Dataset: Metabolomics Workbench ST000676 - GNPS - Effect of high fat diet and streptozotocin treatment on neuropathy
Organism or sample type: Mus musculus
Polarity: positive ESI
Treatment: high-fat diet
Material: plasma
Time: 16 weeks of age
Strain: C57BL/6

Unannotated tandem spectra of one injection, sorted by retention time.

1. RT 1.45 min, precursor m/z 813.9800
low, 0-8%	104.108	184.073	508.259	518.323	519.310	520.341	543.332	544.314	544.340	567.326	568.325
mid, 8-33%	400.336	483.248	507.252	543.314
high, 33-100%	542.322	566.320	813.976

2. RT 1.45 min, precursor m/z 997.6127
low, 0-8%	184.073	478.326	502.329	518.323	518.679	519.336	542.324	544.339
high, 33-100%	496.340	520.340	997.623

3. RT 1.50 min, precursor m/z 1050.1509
low, 0-8%	459.246	542.310	542.337	566.329	568.321	568.343	569.340	991.691	1013.674	1014.645	1038.634
mid, 8-33%	496.336	991.662	1013.637	1037.646
high, 33-100%	518.325	992.675	1050.139

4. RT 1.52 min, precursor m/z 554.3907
low, 0-8%	104.108
mid, 8-33%	184.073	478.328	554.392
high, 33-100%	496.338

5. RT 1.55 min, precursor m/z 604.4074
low, 0-8%	104.107	528.342
mid, 8-33%	184.073	604.405
high, 33-100%	546.354

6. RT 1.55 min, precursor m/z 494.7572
low, 0-8%	166.074	228.995	477.323
mid, 8-33%	86.096	104.106	476.230
high, 33-100%	184.073

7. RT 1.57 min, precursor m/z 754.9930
low, 0-8%	104.107	184.073	460.245	478.328	497.338	519.324	599.433
mid, 8-33%	459.246	754.990
high, 33-100%	496.338	518.320

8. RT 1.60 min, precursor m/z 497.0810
low, 0-8%	60.084	86.098	87.101	126.003	166.063	258.110	259.114	313.274	419.255	420.258	478.328
mid, 8-33%	104.108	105.111	125.000	314.278
high, 33-100%	184.073	185.076	479.332

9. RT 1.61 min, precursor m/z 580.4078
low, 0-8%	104.107	124.998	301.139	302.150	497.345	504.345	520.302
high, 33-100%	184.072	522.353

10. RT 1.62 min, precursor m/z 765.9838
low, 0-8%	104.108	460.247
mid, 8-33%	459.245	519.323	765.982
high, 33-100%	518.319

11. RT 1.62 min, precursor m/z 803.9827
low, 0-8%	459.277	485.267	518.364	519.305	519.334	568.353	744.430	786.408
mid, 8-33%	104.108	459.252	496.338	544.320	544.345	568.323	774.471
high, 33-100%	518.322	773.959	803.980

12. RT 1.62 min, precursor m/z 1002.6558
low, 0-8%	459.252	497.346	599.448	988.467
mid, 8-33%	496.337	518.319	992.676
high, 33-100%	991.670	1002.654

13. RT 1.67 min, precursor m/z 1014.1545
low, 0-8%	104.107	510.355	599.436	600.439	1011.408
mid, 8-33%	459.247	460.249
high, 33-100%	518.321	519.325	1014.153

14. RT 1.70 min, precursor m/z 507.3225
low, 0-8%	86.097	104.107	146.978	313.274	462.282	497.338
mid, 8-33%	184.073	459.245	478.325	507.324
high, 33-100%	496.337

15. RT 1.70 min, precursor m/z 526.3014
low, 0-8%	104.107	184.073	185.077	187.077	203.007	262.088	459.245	465.237	483.230	483.248	483.262	508.277	508.349	509.398	518.317
mid, 8-33%	186.080	385.272
high, 33-100%	526.296

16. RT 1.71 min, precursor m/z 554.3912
low, 0-8%	104.107
mid, 8-33%	184.073	478.328	554.391
high, 33-100%	496.338

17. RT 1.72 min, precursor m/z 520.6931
low, 0-8%	86.097	125.000	146.981	315.279	478.326	497.342	503.240	503.328	518.681
mid, 8-33%	104.107	459.251	460.251	485.260	496.339	502.330
high, 33-100%	184.073	461.254	518.321

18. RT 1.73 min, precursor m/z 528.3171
low, 0-8%	104.108	240.097	313.269	321.207	339.288	356.295	387.289	425.263	431.187	457.201	478.260	478.330	498.781	504.344	510.294	526.630
mid, 8-33%	469.289
high, 33-100%	528.321

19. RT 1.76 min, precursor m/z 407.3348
low, 0-8%	149.054	282.048	347.190
mid, 8-33%	129.107	133.086	162.953	301.140	349.160	390.121
high, 33-100%	239.148	324.191	407.333

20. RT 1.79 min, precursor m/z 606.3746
low, 0-8%	522.355	530.354
mid, 8-33%	184.073	548.368
high, 33-100%	606.373

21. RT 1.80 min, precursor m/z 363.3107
low, 0-8%	69.072	149.022	280.227	346.277
mid, 8-33%	89.061	133.088	158.976	177.110	322.203
high, 33-100%	195.120	281.175	363.316

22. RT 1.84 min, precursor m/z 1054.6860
low, 0-8%	522.354	532.334	533.337	544.337	545.337	1044.717
mid, 8-33%	1043.698
high, 33-100%	1054.686

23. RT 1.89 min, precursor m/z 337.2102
low, 0-8%	90.065	133.085	134.087	156.979	170.162	170.994	201.044	214.952	279.095	302.295	335.148
mid, 8-33%	89.061	152.099	319.194
high, 33-100%	59.063	151.096	320.290	337.211

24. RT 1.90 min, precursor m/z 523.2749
low, 0-8%	59.063	86.097	105.110	125.000	258.110	340.293	446.275	521.694
mid, 8-33%	104.108	185.076
high, 33-100%	184.073	505.347

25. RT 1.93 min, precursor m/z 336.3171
low, 0-8%	57.072	69.071	81.071	85.101	95.086	107.073	123.118	135.118	161.130	163.144	169.159	184.168	301.289
mid, 8-33%	89.059	133.086
high, 33-100%	151.096	319.287	336.319

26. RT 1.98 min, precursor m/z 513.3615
low, 0-8%	104.108	184.073	185.075	186.078	187.081	393.176	495.356	510.360
high, 33-100%	457.152	513.366

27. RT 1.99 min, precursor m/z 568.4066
low, 0-8%	104.108	492.343
mid, 8-33%	184.073	568.406
high, 33-100%	510.355

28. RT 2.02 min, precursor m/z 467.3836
low, 0-8%	245.213	301.220	305.219	361.309	371.303	389.308	393.272	404.348	404.367	407.333	414.355	432.365	449.324	450.137	450.361	450.384
mid, 8-33%	59.063
high, 33-100%	467.382

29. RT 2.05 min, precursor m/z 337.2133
low, 0-8%	59.083	151.099	201.048	263.139	277.959	279.097	302.292	319.199	319.249	320.281	320.317
high, 33-100%	59.063	337.212

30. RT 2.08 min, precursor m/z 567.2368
low, 0-8%	102.137	385.287	403.288	507.254	507.306	508.234	508.252	508.376	526.216	526.239	532.343	549.198	549.285	565.677
mid, 8-33%	59.063	447.278	509.377
high, 33-100%	567.236
